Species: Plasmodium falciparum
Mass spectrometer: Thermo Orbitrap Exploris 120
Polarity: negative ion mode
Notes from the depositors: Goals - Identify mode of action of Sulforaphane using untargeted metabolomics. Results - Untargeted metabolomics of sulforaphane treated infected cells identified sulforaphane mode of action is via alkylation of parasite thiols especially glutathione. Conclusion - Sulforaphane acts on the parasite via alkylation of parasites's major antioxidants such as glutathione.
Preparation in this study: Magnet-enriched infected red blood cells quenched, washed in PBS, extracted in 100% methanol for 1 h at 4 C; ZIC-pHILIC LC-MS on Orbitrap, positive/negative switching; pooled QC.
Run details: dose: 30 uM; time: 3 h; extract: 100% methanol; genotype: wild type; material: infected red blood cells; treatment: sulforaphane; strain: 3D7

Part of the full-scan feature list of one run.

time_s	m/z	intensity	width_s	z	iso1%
785	767.750	1.3e5	36	-	-
785	860.716	1.2e5	30	-	-
785	792.741	1.2e5	36	-	-
785	939.708	1.0e5	11	-	-
785	727.779	7.9e4	6	-	-
785	865.727	7.7e4	19	-	-
785	814.236	6.1e4	8	-	-
786	979.675	1.5e5	19	-	-
786	1010.163	1.4e5	35	-	-
786	1002.001	1.4e5	26	-	-
786	922.048	8.7e4	9	-	-
787	979.342	3.1e5	46	-	-
787	895.701	1.8e5	56	-	-
787	944.355	1.3e5	24	-	-
787	1037.155	1.1e5	53	-	-
787	904.198	9.5e4	9	-	-
787	213.186	7.7e4	17	-	-
787	769.770	6.9e4	11	-	-
787	1037.322	6.5e4	6	-	-
788	860.047	4.7e5	53	-	-
788	601.806	2.0e5	48	-	-
788	107.934	1.1e5	90	-	-
788	994.005	7.0e4	48	-	-
788	817.731	7.0e4	24	-	-
788	136.962	6.1e4	13	-	-
788	372.222	5.8e4	12	-	-
789	643.797	1.3e5	5	-	-
789	661.449	1.2e5	18	-	-
789	788.089	1.2e5	16	-	-
789	228.926	9.9e4	7	-	-
789	122.971	6.9e4	7	-	-
789	767.413	5.1e5	52	-	-
789	746.755	1.6e5	36	-	-
789	909.033	1.6e5	6	-	-
789	951.687	1.4e5	12	-	-
789	888.041	1.1e5	28	-	-
789	993.922	7.9e4	15	-	-
789	958.682	7.6e4	25	-	-
789	901.381	6.9e4	5	-	-
789	76.198	6.1e4	57	-	-
790	845.392	1.3e5	19	3	136
790	71.014	7.6e4	22	-	-
790	473.311	7.3e4	48	-	-
790	900.065	6.9e4	12	-	-
791	817.398	1.7e5	48	-	-
791	620.812	6.7e4	29	-	-
791	1025.662	5.7e4	21	-	-
792	732.426	1.6e5	16	-	-
792	942.714	1.1e5	25	-	-
792	940.688	1.1e5	16	-	-
792	878.710	1.1e5	14	-	-
792	994.172	7.6e4	9	-	-
792	706.780	7.2e4	23	-	-
792	673.794	7.1e4	26	-	-
792	708.271	7.0e4	28	-	-
793	125.899	7.5e4	48	-	-
793	971.691	6.1e4	10	-	-
794	195.906	3.0e5	8	-	-
794	118.918	1.8e5	12	-	-
794	914.199	9.8e4	20	-	-
795	823.410	1.5e5	5	-	-
795	1037.322	7.1e4	12	-	-
795	676.112	6.7e4	23	-	-
796	667.437	9.6e4	27	-	-
796	732.760	7.8e4	30	-	-
796	918.710	6.0e4	16	-	-
797	898.706	1.2e5	43	-	-
797	816.083	1.0e5	23	-	-
797	872.069	7.7e4	19	-	-
797	674.797	6.2e4	14	-	-
798	716.090	1.0e5	30	-	-
798	751.255	7.3e4	15	-	-
798	904.199	6.0e4	16	-	-
799	985.331	8.7e4	26	-	-
799	91.030	7.6e4	34	-	-
799	645.290	6.6e4	15	-	-
799	718.269	6.4e4	21	-	-
800	857.710	6.7e4	12	-	-
800	936.700	8.0e4	26	-	-
800	787.400	5.9e4	17	-	-
801	1020.162	7.0e4	18	-	-
801	942.712	6.6e4	10	-	-
804	926.682	1.1e5	34	-	-
804	851.406	1.0e5	6	-	-
804	998.661	8.5e4	24	-	-
804	880.713	7.9e4	12	-	-
806	928.686	8.4e4	20	-	-
808	820.717	1.3e5	27	-	-
808	766.073	6.6e4	20	-	-
808	1012.652	6.0e4	19	-	-
809	588.794	2.1e5	22	-	-
809	125.900	1.3e5	59	-	-
810	714.754	2.0e5	17	-	-
810	661.772	1.8e5	20	1	31
810	680.768	8.8e4	31	-	-
810	630.784	1.4e5	26	-	-
810	515.831	8.1e4	25	-	-
810	271.228	6.7e4	37	-	-
810	93.020	6.6e4	6	-	-
810	894.701	6.2e4	13	-	-
811	555.808	2.2e5	25	1	24
811	906.687	1.4e5	26	-	-
811	609.788	6.5e4	16	-	-
811	542.810	6.2e4	29	-	-
812	842.710	6.4e4	16	-	-
813	449.843	2.2e5	22	1	24
813	670.755	1.8e5	21	-	-
813	429.847	1.6e5	17	-	-
813	767.735	1.1e5	27	-	-
813	462.849	9.2e4	15	-	-
813	417.862	6.1e4	13	-	-
813	621.796	5.9e4	18	-	-
813	841.717	5.7e4	15	-	-
814	482.829	1.6e5	26	-	-
814	409.867	9.9e4	17	-	-
814	776.720	9.6e4	14	-	-
814	336.888	8.3e4	22	-	-
814	389.870	6.2e4	18	-	-
814	373.885	6.2e4	17	-	-
815	396.861	2.9e5	26	-	-
815	568.813	7.4e4	22	-	-
815	495.835	7.4e4	17	-	-
816	564.791	1.5e5	21	-	-
816	548.817	7.1e4	20	-	-
817	376.865	2.6e5	23	-	-
817	323.883	1.4e5	19	-	-
817	988.648	1.4e5	20	-	-
817	458.826	1.2e5	18	-	-
817	860.700	9.5e4	17	-	-
817	736.747	8.8e4	34	-	-
817	604.783	6.1e4	26	-	-
818	384.876	8.0e4	23	-	-
819	272.883	4.2e5	4	-	-
819	192.911	2.5e5	5	-	-
819	117.929	2.3e5	12	-	-
819	143.916	1.2e5	15	-	-
819	114.934	8.8e4	10	-	-
819	273.883	8.6e4	10	-	-
819	292.203	6.7e4	53	-	-
819	408.855	6.6e4	12	-	-
820	712.743	6.0e4	13	-	-
820	577.799	1.3e5	17	-	-
820	304.901	1.2e5	24	-	-
820	683.763	8.9e4	11	-	-
820	93.020	6.4e4	6	-	-
821	604.070	1.4e5	13	1	23
821	365.869	1.2e5	11	-	-
821	597.794	7.9e4	13	-	-
821	606.778	6.7e4	15	-	-
821	356.885	6.7e4	23	-	-
821	650.776	6.2e4	17	-	-
822	370.872	2.3e5	24	-	-
822	385.865	1.8e5	10	-	-
822	544.812	1.5e5	10	-	-
822	471.833	1.3e5	11	-	-
822	414.845	7.3e4	11	-	-
822	524.815	6.2e4	10	-	-
823	418.851	1.8e5	11	-	-
823	332.883	1.2e5	9	-	-
823	312.887	1.0e5	9	-	-
823	648.762	8.4e4	7	-	-
823	438.847	6.7e4	14	-	-
823	303.903	6.7e4	17	-	-
823	394.849	6.6e4	14	-	-
823	93.020	6.2e4	4	-	-
823	344.877	6.1e4	16	-	-
823	489.817	5.9e4	6	-	-
825	436.835	2.4e5	13	-	-
825	476.827	1.3e5	10	-	-
825	416.842	5.8e4	19	-	-
826	542.798	1.3e5	9	-	-
826	406.839	5.8e4	14	-	-
827	330.871	2.2e5	15	-	-
827	370.863	2.1e5	17	-	-
827	278.188	9.3e4	58	-	-
827	341.866	7.6e4	14	-	-
827	447.830	6.8e4	10	-	-
827	472.811	6.8e4	15	-	-
827	354.061	6.5e4	11	-	-
828	93.020	6.2e4	9	-	-
830	173.009	2.6e5	12	-	-
830	129.019	1.5e5	12	-	-
831	172.958	4.0e5	42	-	-
831	85.029	7.4e4	21	-	-
832	531.255	7.2e4	32	-	-
832	154.947	7.1e4	49	-	-
832	291.200	3.5e5	65	-	-
832	272.883	2.6e5	7	-	-
832	192.911	1.5e5	7	-	-
832	300.875	7.9e4	14	-	-
833	264.899	2.5e5	18	-	-
833	88.988	2.1e5	18	-	-
833	567.270	9.5e4	6	-	-
833	196.903	6.2e4	7	-	-
834	158.934	1.8e5	17	-	-
835	195.906	6.3e5	7	1	6
835	224.906	3.0e5	16	-	-
835	118.942	2.3e5	15	-	-
835	117.929	1.9e5	4	-	-
835	134.895	1.0e5	7	-	-
